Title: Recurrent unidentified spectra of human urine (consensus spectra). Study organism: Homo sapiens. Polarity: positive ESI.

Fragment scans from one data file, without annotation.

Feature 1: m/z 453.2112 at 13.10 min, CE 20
58.005  14
85.097  14
103.017  13
107.899  14
109.018  12
179.819  15
233.188  13
260.048  13
277.142  200
345.928  14
347.995  16
415.744  16
429.937  16
453.210  999

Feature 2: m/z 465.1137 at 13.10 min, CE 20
229.049  999
289.141  58
405.081  102
419.044  54

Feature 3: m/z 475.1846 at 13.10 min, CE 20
257.069  160
275.080  940
293.092  63
299.090  79
299.123  43
415.164  262
475.186  999

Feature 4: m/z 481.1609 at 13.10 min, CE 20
88.084  6
147.106  11
168.011  7
174.010  7
178.227  42
191.998  12
214.790  12
263.086  12
266.127  11
305.101  36
305.136  15
322.169  12
333.122  10
359.187  13
360.187  18
360.831  11
373.761  13
385.044  11
400.757  10
421.133  18
449.870  12
481.164  999

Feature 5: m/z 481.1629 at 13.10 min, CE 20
108.088  14
115.130  7
143.996  12
151.040  15
226.254  14
263.087  16
281.051  16
292.694  13
305.102  46
305.136  18
339.055  13
360.189  31
360.419  14
414.506  12
462.071  14
481.163  999

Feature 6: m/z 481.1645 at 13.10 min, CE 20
50.936  17
51.069  10
56.085  10
58.073  18
113.046  14
178.826  19
255.003  18
260.854  17
263.088  20
305.103  41
333.406  17
341.355  21
371.995  18
415.125  20
427.388  18
481.165  999

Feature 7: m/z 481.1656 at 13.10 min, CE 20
91.886  37
107.113  25
257.068  42
281.892  44
305.102  49
318.816  39
360.190  46
408.197  46
418.467  53
421.136  49
481.165  999

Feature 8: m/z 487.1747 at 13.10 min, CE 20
69.056  14
117.085  28
131.842  29
205.231  27
257.069  26
264.042  23
275.080  44
277.249  22
312.225  25
339.936  28
360.777  16
375.455  24
414.470  28
419.235  28
478.058  24
487.177  999

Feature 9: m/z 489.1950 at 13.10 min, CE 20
313.163  999
489.191  164

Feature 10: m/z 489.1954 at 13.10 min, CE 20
178.213  53
313.162  999
489.195  162

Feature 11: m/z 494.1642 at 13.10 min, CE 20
88.999  43
114.067  607
236.908  47
256.830  44
269.918  42
271.997  85
272.912  40
275.043  60
275.108  44
276.041  786
293.054  88
294.051  999
310.974  41
328.884  49
373.141  41
387.423  41
392.214  49
494.159  313

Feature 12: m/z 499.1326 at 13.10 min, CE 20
207.015  6
254.975  6
265.022  10
275.081  5
287.053  5
307.108  5
309.048  9
363.012  6
368.008  6
394.734  5
399.309  5
412.500  5
433.109  6
441.127  18
447.474  6
455.143  9
455.229  5
487.022  5
499.133  999

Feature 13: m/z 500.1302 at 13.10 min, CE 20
55.001  7
69.004  15
125.870  15
132.155  15
178.218  18
215.023  15
286.833  14
305.312  14
310.047  18
324.124  15
396.011  14
441.243  15
442.129  19
500.132  999

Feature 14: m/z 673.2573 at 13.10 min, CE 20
66.020  40
68.935  44
132.885  41
159.047  36
178.227  80
293.970  42
296.810  38
400.271  36
436.395  33
483.440  40
497.153  42
497.234  677
673.261  999

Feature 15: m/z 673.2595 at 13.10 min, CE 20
53.919  27
168.057  31
168.193  31
178.227  97
251.190  30
265.312  34
324.980  33
432.322  27
443.813  34
495.256  34
497.236  677
533.079  29
555.598  32
623.972  34
637.395  28
673.261  999

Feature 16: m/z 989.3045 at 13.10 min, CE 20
503.141  999
509.159  42

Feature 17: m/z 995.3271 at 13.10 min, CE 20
509.159  999

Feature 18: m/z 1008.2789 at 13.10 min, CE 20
509.158  589
521.114  60
522.112  999

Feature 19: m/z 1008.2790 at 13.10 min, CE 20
509.158  548
521.113  55
522.112  999

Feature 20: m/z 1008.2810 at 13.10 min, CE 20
207.150  41
304.160  42
509.158  602
521.113  42
522.113  999
892.328  41

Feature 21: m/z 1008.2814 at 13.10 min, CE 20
509.159  550
521.115  58
522.112  999

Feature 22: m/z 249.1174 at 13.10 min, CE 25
89.060  19
161.065  39
183.078  53
189.043  20
193.122  105
196.086  30
198.024  38
203.107  26
203.118  18
205.091  80
207.055  20
226.019  118
227.104  423
231.101  17
233.070  55
249.117  999

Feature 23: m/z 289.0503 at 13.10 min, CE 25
148.076  79
216.102  68
222.044  659
240.055  999
248.024  81
258.065  134
266.034  559
272.092  49
284.045  336

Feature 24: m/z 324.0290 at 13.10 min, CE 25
135.044  210
148.076  90
180.995  120
238.017  999
239.107  98
241.015  113
241.058  44
255.044  493
256.027  144
257.118  212
258.041  215
263.012  148
267.038  86
277.855  44
278.099  43
281.023  59
285.049  68

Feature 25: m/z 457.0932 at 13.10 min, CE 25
135.044  200
222.044  193
240.055  297
248.024  135
266.034  999
284.045  732
369.113  74
387.124  738
400.072  48
405.134  88
413.102  119
418.082  44
457.093  247

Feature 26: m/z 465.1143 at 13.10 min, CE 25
141.018  53
229.050  999
289.070  72
289.106  70
289.142  64
303.054  51
321.065  45
331.050  76
349.060  47
405.084  42

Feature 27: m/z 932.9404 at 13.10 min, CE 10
300.156  419
412.220  66
440.215  999
441.217  175
497.236  120

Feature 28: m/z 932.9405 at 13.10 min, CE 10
79.909  43
106.959  42
273.698  42
300.156  449
339.973  41
345.955  47
412.221  83
440.215  999
441.216  201
454.182  42
497.237  121
555.780  41
567.278  55
584.820  45
703.576  40
792.086  45
819.847  44

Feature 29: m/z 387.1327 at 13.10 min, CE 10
213.045  6
231.053  6
351.201  23
352.205  6
369.212  19
387.133  999

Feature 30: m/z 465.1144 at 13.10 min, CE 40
229.049  999
261.044  56
279.054  79

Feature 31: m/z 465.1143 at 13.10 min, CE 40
141.018  44
178.227  76
229.049  999

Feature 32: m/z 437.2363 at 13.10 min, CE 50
50.922  35
67.952  34
84.081  70
105.034  117
119.086  65
197.012  67
258.206  56
276.152  55
303.878  60
304.855  49
324.187  52
362.290  67
366.681  49
404.030  61
407.490  59
437.236  999

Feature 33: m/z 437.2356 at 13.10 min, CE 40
70.065  15
73.883  13
90.860  16
124.888  10
133.883  15
150.040  15
217.005  15
237.128  17
260.128  33
261.131  38
262.758  13
277.000  18
303.033  15
330.212  8
391.203  14
435.694  16
437.236  999

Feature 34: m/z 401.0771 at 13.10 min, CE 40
181.054  73
197.049  57
199.065  231
217.075  57
225.044  419
243.055  999
261.065  183

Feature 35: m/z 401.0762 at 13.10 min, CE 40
181.054  88
199.065  218
217.075  61
225.044  350
243.055  999
261.065  210

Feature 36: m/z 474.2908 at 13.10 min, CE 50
59.049  103
62.981  54
87.044  398
89.059  600
103.038  999
104.042  66
107.007  68
110.096  48
131.007  64
133.085  72
151.034  126
152.037  43
156.101  118
165.049  54
195.060  129
196.063  60
209.076  51
239.086  105
240.089  69
241.091  59
243.120  42
407.215  87

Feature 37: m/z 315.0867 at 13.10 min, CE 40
56.965  119
169.054  41
171.080  45
187.112  424
188.025  73
193.054  157
195.033  128
199.112  42
211.064  999
213.044  573
213.128  55
227.143  41
229.075  330
231.054  86
255.054  139
273.065  195

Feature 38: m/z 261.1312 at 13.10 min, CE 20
261.131  999

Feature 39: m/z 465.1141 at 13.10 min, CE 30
229.050  999

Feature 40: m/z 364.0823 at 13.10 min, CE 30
178.007  67
178.054  86
179.014  75
195.009  136
204.033  108
222.044  999
240.055  245
260.060  52
264.065  67
304.050  62
322.060  88

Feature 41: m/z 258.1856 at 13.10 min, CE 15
258.111  19
258.185  999

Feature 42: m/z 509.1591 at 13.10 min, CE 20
509.159  999

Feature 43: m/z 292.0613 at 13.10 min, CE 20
129.031  85
152.032  34
186.019  630
250.038  48
268.049  35
292.061  999

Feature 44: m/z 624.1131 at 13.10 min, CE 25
215.996  44
234.006  213
252.017  493
270.028  216
291.028  95
309.039  239
328.049  56
354.028  426
372.038  583
429.060  999
430.064  67

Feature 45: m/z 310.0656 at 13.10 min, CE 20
287.050  999
305.060  475

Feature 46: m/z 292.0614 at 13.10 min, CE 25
107.049  68
129.031  180
152.031  60
186.019  999
250.038  50
292.061  615

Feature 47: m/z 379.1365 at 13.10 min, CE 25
123.080  10
141.018  6
141.090  9
151.075  34
169.085  15
175.111  48
187.096  8
203.068  66
379.136  999

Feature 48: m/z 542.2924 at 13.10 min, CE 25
114.066  999

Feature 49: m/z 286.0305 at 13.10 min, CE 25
105.034  358
202.982  109
217.037  86
220.008  999
220.992  382
245.004  350
263.014  528
263.041  41

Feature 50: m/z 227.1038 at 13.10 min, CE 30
139.051  68
161.064  314
163.028  41
174.072  46
183.078  467
189.043  62
205.091  952
207.054  79
227.104  999

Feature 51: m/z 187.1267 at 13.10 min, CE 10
83.086  10
88.022  162
101.965  14
105.048  8
114.972  12
119.976  70
141.984  13
142.069  7
142.992  17
144.957  13
144.992  11
145.955  43
145.996  11
158.988  24
162.967  13
163.003  12
163.941  35
163.965  100
164.006  8
168.973  30
181.951  8
187.127  999

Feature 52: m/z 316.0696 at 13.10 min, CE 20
173.011  43
174.990  129
187.112  47
188.115  49
223.904  53
229.037  125
232.928  65
233.889  120
251.899  455
257.032  82
257.070  57
269.910  258
273.027  583
275.043  999
275.080  91
291.038  899
293.034  153
293.053  906

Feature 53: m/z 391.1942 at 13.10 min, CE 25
149.023  26
215.067  6
215.118  20
327.142  19
391.194  999

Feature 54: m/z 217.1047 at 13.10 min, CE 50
53.938  54
55.934  999
56.964  158
60.044  54
72.936  192
74.952  44
89.939  44
90.947  243
91.054  51
104.987  149
107.950  44
114.971  508
118.942  59
131.974  51
132.982  72
135.945  68
136.953  52
148.977  51
153.956  42

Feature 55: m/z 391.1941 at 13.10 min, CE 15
149.023  23
167.033  9
215.128  9
327.141  9
331.059  5
362.939  7
391.194  999

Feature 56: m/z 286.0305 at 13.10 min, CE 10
245.004  74
263.014  999
263.042  63

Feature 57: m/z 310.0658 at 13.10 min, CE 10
269.040  41
287.050  999
292.121  56
305.060  476
310.065  305

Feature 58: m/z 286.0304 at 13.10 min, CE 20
105.034  86
202.982  56
220.008  562
220.992  188
245.003  228
263.014  999

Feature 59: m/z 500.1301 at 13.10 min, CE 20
266.020  6
398.099  6
442.126  19
500.131  999

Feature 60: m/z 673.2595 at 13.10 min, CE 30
277.096  111
303.112  51
321.122  40
453.201  81
497.232  999
673.259  105

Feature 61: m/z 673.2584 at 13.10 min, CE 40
163.028  74
189.044  178
207.054  187
233.070  912
251.081  206
259.085  170
277.096  999
303.112  358
321.122  264
347.138  128
365.148  165
391.164  50
409.175  221
453.201  364
497.230  731

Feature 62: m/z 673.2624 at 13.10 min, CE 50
119.001  61
145.017  79
163.027  304
189.043  415
207.054  393
233.069  999
251.080  195
259.085  105
277.096  458
303.112  81
321.122  108
365.148  72
409.174  59

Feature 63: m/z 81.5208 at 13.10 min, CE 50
53.039  42
56.965  428
63.942  999
67.042  48
